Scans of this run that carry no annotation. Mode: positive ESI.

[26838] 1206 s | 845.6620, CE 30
184.0732	10
371.8909	11
494.0922	7
605.4527	10
845.6639	100

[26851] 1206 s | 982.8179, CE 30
310.3102	100
311.3135	70
576.5533	75
784.0110	43

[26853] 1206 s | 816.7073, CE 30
95.0858	82
105.8825	48
121.1009	61
184.0725	100
229.2400	46
501.3736	43
503.2096	42
520.4471	53
546.4554	65
547.4602	65
548.4807	65
574.4923	65
678.3604	52
701.1196	43

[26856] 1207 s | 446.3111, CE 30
68.3124	12
88.1120	100
102.1271	26
214.5240	14
274.4766	11

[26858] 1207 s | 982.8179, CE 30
206.7766	23
210.2122	27
296.2942	51
310.3106	43
473.9182	24
575.5400	100
575.9081	24
589.5588	41
754.6904	24

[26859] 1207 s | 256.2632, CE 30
62.0944	8
119.0865	9
194.0092	8
256.2633	100

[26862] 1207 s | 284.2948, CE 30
57.8987	11
237.8630	12
281.1023	13
284.2951	100

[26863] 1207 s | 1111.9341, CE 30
167.0111	14
617.5466	100

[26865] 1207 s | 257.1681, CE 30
85.9069	11
93.0118	12
175.0895	19
257.1669	100

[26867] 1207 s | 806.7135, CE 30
89.5697	71
121.5736	92
184.0739	100

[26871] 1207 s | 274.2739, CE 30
61.0471	12
132.8455	15
237.1984	13
274.2740	100

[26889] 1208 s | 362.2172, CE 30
77.2894	62
86.9046	49
88.1120	100

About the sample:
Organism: Caenorhabditis elegans
Acquired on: Thermo Orbitrap ID-X Tribrid
Sample: time: day 1 adult; material: whole worms (day 1 adults); genotype: osm-8(dr170) mutant; method: positive mode lipidomics, C18; medium: NGM plates with OP50, 51 mM NaCl; chromatography: Reversed phase; Thermo Accucore Vanquish C18+ UHPLC (100 x 2.1mm, 1.5um)
Study: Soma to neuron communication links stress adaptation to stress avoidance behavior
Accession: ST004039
